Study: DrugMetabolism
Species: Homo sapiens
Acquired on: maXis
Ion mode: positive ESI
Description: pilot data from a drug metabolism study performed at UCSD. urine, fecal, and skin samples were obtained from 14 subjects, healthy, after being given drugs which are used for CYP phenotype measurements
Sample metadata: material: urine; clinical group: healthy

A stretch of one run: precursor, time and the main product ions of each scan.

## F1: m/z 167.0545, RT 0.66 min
very strong, above 50% of base peak: m/z 167.0539
strong, 15-50%: m/z 120.0781
medium, 4-15%: m/z 121.0814
weak, below 4%: m/z 149.0572,131.0461,120.0401,110.0328,103.0485,84.9556

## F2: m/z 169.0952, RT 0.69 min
very strong, above 50% of base peak: m/z 169.0952
medium, 4-15%: m/z 151.0488,140.0676,124.0196,123.0392

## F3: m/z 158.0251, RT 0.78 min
very strong, above 50% of base peak: m/z 158.0256
strong, 15-50%: m/z 100.0722
medium, 4-15%: m/z 151.9749,140.0644,140.0524,134.9863,134.9682,116.9737,113.0254,110.9987
weak, below 4%: m/z 153.9521

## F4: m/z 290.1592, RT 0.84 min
very strong, above 50% of base peak: m/z 288.1277,231.0898,229.1424,213.0675,202.0203,129.0524
strong, 15-50%: m/z 243.0815,230.1097,229.1114,203.0449,181.0350,144.0951,113.9631,85.0212

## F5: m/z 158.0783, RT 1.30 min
very strong, above 50% of base peak: m/z 83.0430
strong, 15-50%: m/z 158.0762
medium, 4-15%: m/z 128.9437,125.0009,113.0567,106.9892,98.9873

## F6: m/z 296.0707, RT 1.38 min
very strong, above 50% of base peak: m/z 167.0252
strong, 15-50%: m/z 130.0462
medium, 4-15%: m/z 296.0714,256.0261,253.0388,168.0236,154.9085,88.0352,84.0365
weak, below 4%: m/z 270.9272,254.0567,239.0922,197.0921

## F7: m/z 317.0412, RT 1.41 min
very strong, above 50% of base peak: m/z 149.0579
medium, 4-15%: m/z 308.0514,301.1737,271.0373,266.9735,257.9832,256.2136,246.0273,232.9969,219.0458,198.0862,150.0635,130.0468,105.0254

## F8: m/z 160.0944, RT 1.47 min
very strong, above 50% of base peak: m/z 85.0592,76.0342
strong, 15-50%: m/z 160.0960
medium, 4-15%: m/z 142.0884,130.9734,114.0839,91.9441
weak, below 4%: m/z 146.9546,141.9539,138.0392,128.9467,118.0812,86.0631,84.9533

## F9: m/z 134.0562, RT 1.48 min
very strong, above 50% of base peak: m/z 134.0557
medium, 4-15%: m/z 106.0603

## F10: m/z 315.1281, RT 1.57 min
very strong, above 50% of base peak: m/z 149.0570
strong, 15-50%: m/z 150.0648
medium, 4-15%: m/z 312.9407,299.2496,299.0402,272.9626,256.9861,252.8871,238.1530,235.9811,213.0041,191.0209,163.0795,115.0645

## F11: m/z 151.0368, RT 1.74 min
very strong, above 50% of base peak: m/z 151.0369
medium, 4-15%: m/z 119.0130,95.0085,89.0556,88.0338

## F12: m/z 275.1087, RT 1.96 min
very strong, above 50% of base peak: m/z 275.1078
medium, 4-15%: m/z 262.0163,248.0343,234.0187,217.1079,171.0899,158.9243,85.0584
weak, below 4%: m/z 250.9511,181.0850,154.9343

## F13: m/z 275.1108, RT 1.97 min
very strong, above 50% of base peak: m/z 275.1111
medium, 4-15%: m/z 268.9414,234.9432,232.9001,230.0415,217.0145,215.1439,203.1270,191.9765,170.0686,168.0489,167.0661,159.0751,90.9840

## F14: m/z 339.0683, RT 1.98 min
very strong, above 50% of base peak: m/z 337.1035
strong, 15-50%: m/z 163.0370
medium, 4-15%: m/z 164.0523,152.0411,132.0399
weak, below 4%: m/z 337.0446,324.1845,306.9836,295.0925,274.1165,270.0349,261.0440,240.0235,199.1158

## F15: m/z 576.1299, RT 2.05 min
very strong, above 50% of base peak: m/z 415.0816,397.0716
strong, 15-50%: m/z 416.0829,254.0342,236.0218
medium, 4-15%: m/z 419.0692,398.0703,327.1046,255.0309,210.0428,192.0302,180.0677,174.0180
weak, below 4%: m/z 328.1036

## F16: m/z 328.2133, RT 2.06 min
very strong, above 50% of base peak: m/z 328.2119
strong, 15-50%: m/z 152.0687,106.0449
medium, 4-15%: m/z 326.0935,270.0810,251.1282,207.0979,197.1404,110.0542,85.0225
weak, below 4%: m/z 258.0176,245.1111,155.0830,150.0550

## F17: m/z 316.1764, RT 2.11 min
very strong, above 50% of base peak: m/z 316.1780,149.0570
strong, 15-50%: m/z 150.0594
medium, 4-15%: m/z 314.1500,261.0392,243.0883,185.0359,176.0558,173.0843,165.0950,156.0748,151.0647,121.1069,85.0223

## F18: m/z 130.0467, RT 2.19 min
very strong, above 50% of base peak: m/z 130.0472
strong, 15-50%: m/z 84.0395
medium, 4-15%: m/z 83.0558
weak, below 4%: m/z 120.0206,97.0017,85.0348

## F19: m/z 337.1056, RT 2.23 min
very strong, above 50% of base peak: m/z 337.1043
strong, 15-50%: m/z 162.0528
weak, below 4%: m/z 317.0624,294.9731,277.0724,275.1617,264.0804,254.9605,204.0625,164.0931,164.0595,163.0711,163.0557,145.0258

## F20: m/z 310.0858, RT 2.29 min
very strong, above 50% of base peak: m/z 181.0413
strong, 15-50%: m/z 310.0861,130.0466
medium, 4-15%: m/z 182.0441
weak, below 4%: m/z 308.1546,304.0107,281.0049,262.9865,199.0205,183.0393,131.0497,88.0342,84.0404

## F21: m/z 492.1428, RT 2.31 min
very strong, above 50% of base peak: m/z 492.1464
strong, 15-50%: m/z 316.1089
medium, 4-15%: m/z 337.1024,318.1063,317.1089,313.0678,182.0622,150.0900
weak, below 4%: m/z 457.1287,329.1411,317.1525,316.0652,183.0818,131.0395

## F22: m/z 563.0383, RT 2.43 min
very strong, above 50% of base peak: m/z 293.0130
medium, 4-15%: m/z 311.0265,295.0109,294.0151
weak, below 4%: m/z 531.1099,333.9925,299.1006,296.1449,295.1508,293.1400,293.0645,291.1299,285.1663,273.1217

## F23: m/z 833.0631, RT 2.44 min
very strong, above 50% of base peak: m/z 293.0139
strong, 15-50%: m/z 563.0436,294.0190
medium, 4-15%: m/z 311.0251,295.0083
weak, below 4%: m/z 644.0113,559.1675,443.1486,432.1045,297.1187,296.0121,293.9897,291.1551,199.0172

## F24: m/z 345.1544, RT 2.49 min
very strong, above 50% of base peak: m/z 169.1186
medium, 4-15%: m/z 345.1588,343.1385,319.0957,166.0913,123.1146
weak, below 4%: m/z 247.1252,244.0837,237.1024,170.0259,168.1046,165.0189,163.0880,151.1057

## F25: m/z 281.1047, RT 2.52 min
very strong, above 50% of base peak: m/z 281.1072,222.0311,180.0184
strong, 15-50%: m/z 224.0261,223.0367,204.0173,182.0158
medium, 4-15%: m/z 247.1434,235.1562,180.0693,178.0374,152.0287,117.9976,110.0667

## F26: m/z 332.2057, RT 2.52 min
very strong, above 50% of base peak: m/z 332.2094,149.0577
strong, 15-50%: m/z 235.1683,150.0618
medium, 4-15%: m/z 330.2364,330.1637,284.0789,275.0919,227.1294,217.1598,189.1082,153.0877,144.0997,109.0955

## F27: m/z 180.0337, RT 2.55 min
very strong, above 50% of base peak: m/z 180.0337
strong, 15-50%: m/z 150.0526
medium, 4-15%: m/z 168.0631,166.0371,165.0097,163.0603,151.0638,139.0623,137.0170,122.0548,106.0303
weak, below 4%: m/z 150.0184,136.0728,116.0317

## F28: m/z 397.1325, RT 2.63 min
very strong, above 50% of base peak: m/z 133.0626
strong, 15-50%: m/z 377.1093,361.1108,337.1061,281.1676,195.0742,187.0092,147.0792,107.0447
medium, 4-15%: m/z 378.1029,322.9481,205.1390,201.0251,169.1199

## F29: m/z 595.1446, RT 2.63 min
very strong, above 50% of base peak: m/z 515.1888,339.1570
strong, 15-50%: m/z 513.1716,497.1827,340.1646,338.1435,337.1388,321.1452
medium, 4-15%: m/z 516.1904,514.1737,418.1047,417.1135,311.1710,103.0338

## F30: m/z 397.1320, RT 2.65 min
very strong, above 50% of base peak: m/z 133.0608
strong, 15-50%: m/z 378.1054,377.1057,361.1106,337.1044,281.1548,223.1025,221.0833,195.0768,177.1082,149.0522
medium, 4-15%: m/z 221.1885,152.0799,145.0544

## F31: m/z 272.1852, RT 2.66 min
very strong, above 50% of base peak: m/z 213.1118
strong, 15-50%: m/z 248.0545,235.1384,197.0965,175.1116,171.0471,130.0467,127.0823,116.0681,112.0790,111.0818,99.0750,85.0254,83.0795

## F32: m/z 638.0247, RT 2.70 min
very strong, above 50% of base peak: m/z 638.0267
strong, 15-50%: m/z 543.3245,285.1574,232.0927
medium, 4-15%: m/z 636.3477,613.3788,575.1779,515.2695,401.1292,368.0772,359.1149,331.1924,313.1523,303.1720

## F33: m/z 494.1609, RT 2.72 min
very strong, above 50% of base peak: m/z 494.1613,300.1675
strong, 15-50%: m/z 285.1437,152.0885
medium, 4-15%: m/z 318.1723,301.1689,299.1590,286.1459
weak, below 4%: m/z 331.1268,302.1411,287.1462,282.1575,233.1577,149.0836

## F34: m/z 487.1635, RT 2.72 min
very strong, above 50% of base peak: m/z 311.1307,191.0685,149.0566
strong, 15-50%: m/z 312.1390,247.1355,163.0735
medium, 4-15%: m/z 448.1931,405.1497,321.0909,248.1391,230.1235,173.0602,170.0590,150.0618

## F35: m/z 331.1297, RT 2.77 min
very strong, above 50% of base peak: m/z 331.1309
medium, 4-15%: m/z 149.0562
weak, below 4%: m/z 316.1042,311.1499,298.1517,293.1414,283.1562,283.1272,275.1290,273.1563,265.1426,153.1245,150.0609,135.1125

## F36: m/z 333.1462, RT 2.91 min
very strong, above 50% of base peak: m/z 333.1459
strong, 15-50%: m/z 331.1301,182.0609,152.0842,150.0874,149.0574
medium, 4-15%: m/z 331.2177,301.1606,300.1628,299.1554,294.1369,166.0288,151.0958,137.1298

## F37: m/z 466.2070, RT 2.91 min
very strong, above 50% of base peak: m/z 290.1738
medium, 4-15%: m/z 466.2134,323.1465,293.1718,291.1777,191.0707,152.1046,149.0602
weak, below 4%: m/z 451.1783,451.1445,275.1054,253.1798,235.1646,158.0536

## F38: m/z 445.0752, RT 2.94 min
very strong, above 50% of base peak: m/z 182.0623
strong, 15-50%: m/z 365.1183,151.0967
medium, 4-15%: m/z 301.1709,300.1659,285.1423,281.1465,233.1507,217.1581,183.0600,175.1500,154.1268,153.1203
weak, below 4%: m/z 133.0996

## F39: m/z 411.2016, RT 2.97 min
very strong, above 50% of base peak: m/z 217.1586
strong, 15-50%: m/z 83.0435
medium, 4-15%: m/z 411.2056,373.1611,370.2518,290.8312,235.1665,225.1228,218.1610,199.1372,199.0151,161.1312,119.0815,84.0486

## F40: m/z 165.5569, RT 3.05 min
very strong, above 50% of base peak: m/z 148.0736,135.0427,126.0636,121.0779,100.0586
strong, 15-50%: m/z 164.0538,150.0562,138.0907,138.0720,124.0465,124.0120,121.0967,93.0671,84.9555

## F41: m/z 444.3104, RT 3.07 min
very strong, above 50% of base peak: m/z 444.3141
weak, below 4%: m/z 429.2435,392.0722,337.0943,287.1740,271.1425,253.1948,218.1583,205.0727,182.0059,175.0767,149.0624,125.0589,99.0737

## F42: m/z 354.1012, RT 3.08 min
very strong, above 50% of base peak: m/z 354.1007,274.1430
strong, 15-50%: m/z 189.0516
medium, 4-15%: m/z 275.1473,269.0090
weak, below 4%: m/z 342.1166,301.1012,273.1276,272.1194,190.0554,161.0574,152.1054,147.0401,117.0901

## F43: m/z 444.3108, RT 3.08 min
very strong, above 50% of base peak: m/z 444.3100
medium, 4-15%: m/z 275.0229,253.1899,233.1518,95.0841
weak, below 4%: m/z 437.4875,409.2001,401.0165,366.2120,287.0388,214.9482,187.0036,183.1321,149.0926

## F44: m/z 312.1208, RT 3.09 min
very strong, above 50% of base peak: m/z 312.1200,310.2021
strong, 15-50%: m/z 85.0235
medium, 4-15%: m/z 252.1286,251.1275,149.0951
weak, below 4%: m/z 277.1447,167.1054,149.0567,144.1032,137.0901,123.0769,121.0981,79.0505

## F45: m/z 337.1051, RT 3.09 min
very strong, above 50% of base peak: m/z 337.1060
medium, 4-15%: m/z 273.1430
weak, below 4%: m/z 295.0421,275.1644,274.1430,263.1621,261.1058,257.1047,202.0539,177.0374,141.0892,134.0466,123.1134,83.0146

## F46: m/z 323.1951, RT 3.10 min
very strong, above 50% of base peak: m/z 323.1960
medium, 4-15%: m/z 287.2224,267.9677,239.1386,232.9863,231.1005,227.1338,215.1428,213.1163,164.0320,100.0730,75.0938
weak, below 4%: m/z 137.0195,131.0460

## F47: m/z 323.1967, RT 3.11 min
very strong, above 50% of base peak: m/z 323.1956
strong, 15-50%: m/z 227.1448,121.0961
medium, 4-15%: m/z 321.0889,300.1228,283.2692,254.9594,251.1565,228.1458,171.0801,159.0283,130.0435,95.0380,75.0973

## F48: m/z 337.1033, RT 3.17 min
very strong, above 50% of base peak: m/z 337.1060
weak, below 4%: m/z 335.2099,285.1122,281.1368,275.1636,258.9652,251.9530,193.0518,175.1111,166.0955,165.0857,121.0965,107.0687,85.0223

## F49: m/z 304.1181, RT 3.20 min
very strong, above 50% of base peak: m/z 201.0537
strong, 15-50%: m/z 202.0568
medium, 4-15%: m/z 304.1225,302.2350,282.0490,240.1003,228.1300,228.0184,218.2048,202.1048,115.0454,109.0971,107.0405,84.9532

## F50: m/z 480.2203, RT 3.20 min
very strong, above 50% of base peak: m/z 304.1889,302.1753
strong, 15-50%: m/z 305.1967
medium, 4-15%: m/z 478.2030,477.2725,477.1948,400.3668,323.1284,306.2000,301.1612,236.2096,201.0867,153.1208,129.0544

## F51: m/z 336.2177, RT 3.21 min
very strong, above 50% of base peak: m/z 336.2196
strong, 15-50%: m/z 85.0258
medium, 4-15%: m/z 319.1076,307.8466,296.0035,277.1532,267.1781,250.0874,192.9247,191.0792,176.1398,175.1097,130.0502,113.9238

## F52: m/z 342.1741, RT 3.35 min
very strong, above 50% of base peak: m/z 342.1739
strong, 15-50%: m/z 283.1036,226.0168,199.0812,85.0218
medium, 4-15%: m/z 340.1866,284.1019,283.1579,219.1696,200.1047,181.0614,130.0710,121.0976,119.0801

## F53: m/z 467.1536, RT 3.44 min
very strong, above 50% of base peak: m/z 467.1568,273.2235,255.2107
strong, 15-50%: m/z 449.1345,291.2302,256.2151,119.0074
medium, 4-15%: m/z 388.1400,388.0156,322.1168,291.1147,274.2308,207.2150,137.0935

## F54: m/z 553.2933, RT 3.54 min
very strong, above 50% of base peak: m/z 553.2944
medium, 4-15%: m/z 511.1192,494.2820,433.9065,361.2420,356.3055,343.2318,334.0677,329.1087,301.1761,286.1503,283.9575,283.2088,259.1398

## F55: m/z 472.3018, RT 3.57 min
very strong, above 50% of base peak: m/z 472.3031,470.2885
medium, 4-15%: m/z 470.2416,454.2671,437.2838,401.2439,331.2222,307.2301,292.2265,235.1385,223.1511,220.0708,207.2152,134.1014

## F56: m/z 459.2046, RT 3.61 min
very strong, above 50% of base peak: m/z 121.0981
strong, 15-50%: m/z 163.1091
medium, 4-15%: m/z 265.1597,247.1572,217.1573,199.1440,135.1156,122.1035,119.0841,103.0553,93.0653
weak, below 4%: m/z 267.2478,266.1681,141.0125

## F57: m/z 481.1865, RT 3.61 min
very strong, above 50% of base peak: m/z 481.1867,305.1535
medium, 4-15%: m/z 438.2978,307.1623,306.1474,290.1862,209.0776,199.0636
weak, below 4%: m/z 464.0255,438.1452,389.0598,328.9589,249.1430,162.1112

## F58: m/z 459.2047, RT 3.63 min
very strong, above 50% of base peak: m/z 121.0977
strong, 15-50%: m/z 163.1067
medium, 4-15%: m/z 457.2586,384.0358,373.0929,306.9703,281.2415,265.1627,247.1700,217.1570,173.1364,135.1120,122.0948,119.0827

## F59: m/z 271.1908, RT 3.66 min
very strong, above 50% of base peak: m/z 254.9527,254.2493,236.9649,193.0285,173.9802,149.0622,121.0985,80.9424

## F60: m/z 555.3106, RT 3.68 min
very strong, above 50% of base peak: m/z 555.3097
strong, 15-50%: m/z 345.2421
medium, 4-15%: m/z 516.3145,495.0916,363.2456,346.2400,337.1129,334.2113,333.2103,327.2265,183.0659,129.0669,82.9417
weak, below 4%: m/z 164.0325

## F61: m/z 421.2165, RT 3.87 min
very strong, above 50% of base peak: m/z 217.0278
strong, 15-50%: m/z 421.2199,419.2431,370.0176,218.0362,199.0220
medium, 4-15%: m/z 419.1444,377.3458,359.1375,350.7585,347.9534,317.0263,300.8698,205.1882

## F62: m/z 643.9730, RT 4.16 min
very strong, above 50% of base peak: m/z 602.1362,575.6896,428.3426,404.8333,397.0629,378.0418,342.0109,337.1016,332.1462,262.9430,228.1304
strong, 15-50%: m/z 537.0087,506.9849,428.9955

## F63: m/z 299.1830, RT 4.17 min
very strong, above 50% of base peak: m/z 299.1854
medium, 4-15%: m/z 284.2993,272.0787,253.1664,239.0957,238.0472,214.9548,177.0286,149.0509,122.0555

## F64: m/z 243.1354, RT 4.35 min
very strong, above 50% of base peak: m/z 243.1349
medium, 4-15%: m/z 232.1396,220.9617,202.0686,181.0092,179.0310,163.0014,155.9857,141.0689

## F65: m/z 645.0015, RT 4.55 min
very strong, above 50% of base peak: m/z 596.7766,542.4045,539.1877,509.0932,502.7548,498.0462,487.9044,479.2362,337.0992,80.9450
strong, 15-50%: m/z 623.3597,602.9147,558.8271,375.7888

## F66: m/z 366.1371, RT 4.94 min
very strong, above 50% of base peak: m/z 366.1388,307.1018,279.9117,247.1241,179.0183,173.0582,173.0106,159.9874,125.1038,96.9180
strong, 15-50%: m/z 250.8837,243.1097,145.0267,82.9418

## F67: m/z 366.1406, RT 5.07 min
very strong, above 50% of base peak: m/z 366.1423
strong, 15-50%: m/z 352.7943,323.0509,309.1879,284.9879,202.9698,177.0496,164.9292

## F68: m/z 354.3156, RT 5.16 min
very strong, above 50% of base peak: m/z 331.3016
strong, 15-50%: m/z 338.3413,332.3019,313.2927,99.0578
medium, 4-15%: m/z 349.3192,339.3496,329.2733,296.8871,287.0126,239.2346,217.1891,125.1272,123.0369

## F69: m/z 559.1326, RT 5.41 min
very strong, above 50% of base peak: m/z 559.1312
medium, 4-15%: m/z 373.1039,357.0689
weak, below 4%: m/z 471.9653,447.1227,374.0874,371.1057,358.0674,356.0720,300.0626,227.0423,227.0113,224.0671,223.0631

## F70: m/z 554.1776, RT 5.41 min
very strong, above 50% of base peak: m/z 371.1015,355.0694,223.0636
strong, 15-50%: m/z 373.0956,372.1042,356.0691,299.0630,285.0084,281.0523,225.0413,224.0653
medium, 4-15%: m/z 552.6404,551.6453,226.0444

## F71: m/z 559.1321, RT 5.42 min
very strong, above 50% of base peak: m/z 559.1315
medium, 4-15%: m/z 373.0984,357.0753,223.0622
weak, below 4%: m/z 521.1328,375.0982,374.1006,372.1004,371.1036,358.0865,337.0964,301.0647,300.0652,299.0663

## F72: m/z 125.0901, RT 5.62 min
very strong, above 50% of base peak: m/z 115.9600

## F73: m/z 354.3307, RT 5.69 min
very strong, above 50% of base peak: m/z 331.3024
strong, 15-50%: m/z 349.3081,332.3118,313.2868,295.2814,161.0999,131.0816,95.0117
medium, 4-15%: m/z 333.2952,281.0792,225.2093,146.1040,118.0726,77.0032

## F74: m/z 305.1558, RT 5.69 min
very strong, above 50% of base peak: m/z 305.1595
strong, 15-50%: m/z 303.1414
medium, 4-15%: m/z 298.9048,282.8844,280.9008,266.8967,252.9008,250.8921,244.8896,244.8540,234.8941,232.9139,221.8782,121.0270

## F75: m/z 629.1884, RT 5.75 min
very strong, above 50% of base peak: m/z 372.1024,371.1003,355.0731
strong, 15-50%: m/z 445.1184,429.0948,373.0900,357.0658,299.0637,285.0143,223.0637
medium, 4-15%: m/z 430.0907,297.0865,281.0538,225.0459

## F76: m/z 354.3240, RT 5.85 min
very strong, above 50% of base peak: m/z 331.3045
strong, 15-50%: m/z 332.3000,313.2950
medium, 4-15%: m/z 349.3140,295.2833,268.8663,246.2327,163.1125,147.0863,145.1020,117.0724,113.0767,97.0410,77.0025

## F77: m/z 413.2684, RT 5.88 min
very strong, above 50% of base peak: m/z 413.2668
medium, 4-15%: m/z 411.1810,410.2186,393.1416,368.9282,351.2572,327.8120,325.0196,269.2055,223.0890,193.1458,184.0717,177.1077,163.0775

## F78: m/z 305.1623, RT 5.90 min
very strong, above 50% of base peak: m/z 282.8912,254.8895,252.9108,209.9022
strong, 15-50%: m/z 303.1393,300.9046,298.9012,263.8806,259.2384,167.0650,137.0075

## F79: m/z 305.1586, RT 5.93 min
very strong, above 50% of base peak: m/z 305.1581
strong, 15-50%: m/z 280.9002
medium, 4-15%: m/z 303.1403,283.8755,282.8703,255.8892,253.9104,253.8800,252.8811,234.8974,216.8821,175.9577,174.0673,155.0798

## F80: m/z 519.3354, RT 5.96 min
very strong, above 50% of base peak: m/z 459.2973,403.2390,347.1749
strong, 15-50%: m/z 481.2841,460.3029,404.2436,348.1815,291.1122,235.0518
medium, 4-15%: m/z 480.2341,457.2713,396.0031,373.1969,190.8966

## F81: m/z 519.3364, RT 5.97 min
very strong, above 50% of base peak: m/z 459.3028,347.1765
strong, 15-50%: m/z 460.3077,404.2414,403.2361,291.1146
medium, 4-15%: m/z 481.2818,461.3144,460.3625,416.7678,283.1170,236.0543,218.8871,83.0584

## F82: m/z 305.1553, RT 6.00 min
very strong, above 50% of base peak: m/z 305.1583
medium, 4-15%: m/z 303.1376,280.8958,270.0350,265.1468,262.8922,251.9095,250.8923,245.9001,236.9054,234.8844,218.8789,212.8663,182.9715

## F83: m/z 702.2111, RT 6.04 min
very strong, above 50% of base peak: m/z 445.1213,371.0994,355.0714
strong, 15-50%: m/z 446.1234,430.0860,429.0862,373.1000,372.1022,359.0358,357.0656,356.0716,299.0659,297.0824,223.0618

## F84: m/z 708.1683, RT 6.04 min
very strong, above 50% of base peak: m/z 708.1733
strong, 15-50%: m/z 373.1007,356.0670
medium, 4-15%: m/z 466.1308,448.1160,447.1250,432.0852,429.0855,372.1113,362.0317,358.0700,298.0867,287.0194,184.0717

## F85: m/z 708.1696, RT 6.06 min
very strong, above 50% of base peak: m/z 708.1705
medium, 4-15%: m/z 447.1207,432.0916,431.0867,374.0931,373.0903,372.0997,362.0344,358.0592,357.0644,356.0728,297.0853,225.0628,223.0639

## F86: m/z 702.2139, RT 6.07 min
very strong, above 50% of base peak: m/z 371.0987,355.0701
strong, 15-50%: m/z 447.1187,446.1238,445.1241,429.0864,373.0976,372.1044,356.0710,297.0821,224.0643,223.0642
medium, 4-15%: m/z 359.0305,299.0668

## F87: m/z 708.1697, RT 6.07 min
very strong, above 50% of base peak: m/z 708.1749
strong, 15-50%: m/z 431.0875,373.1027,372.1012,357.0669,300.0722,224.0650,211.0087
medium, 4-15%: m/z 670.9508,593.2430,429.0909,359.0230,285.0088,213.1026

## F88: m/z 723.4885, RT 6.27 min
very strong, above 50% of base peak: m/z 664.4517,663.4526
strong, 15-50%: m/z 685.4284,665.4672,608.3980,607.3972,551.3304
medium, 4-15%: m/z 720.2725,687.4417,686.4256,685.5449,608.3532,583.5129,495.2721

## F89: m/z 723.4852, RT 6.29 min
very strong, above 50% of base peak: m/z 664.4553,663.4554
strong, 15-50%: m/z 685.4347,607.3895,551.3261,495.2607
medium, 4-15%: m/z 686.4368,665.4587,608.4001,552.3399,496.2905,439.2063,383.1369
weak, below 4%: m/z 299.0692

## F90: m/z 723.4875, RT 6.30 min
very strong, above 50% of base peak: m/z 663.4509
strong, 15-50%: m/z 685.4342,664.4561,607.3922,551.3276
medium, 4-15%: m/z 665.4608,608.3911,552.3276,496.2711,495.2691,439.2076,383.1525
weak, below 4%: m/z 686.4542,251.0467

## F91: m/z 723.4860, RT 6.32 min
very strong, above 50% of base peak: m/z 663.4531
strong, 15-50%: m/z 685.4406,664.4564,607.3895,551.3265,495.2679
medium, 4-15%: m/z 686.4380,665.4619,609.3932,608.3989,552.3298,496.2697,439.2033,383.1406
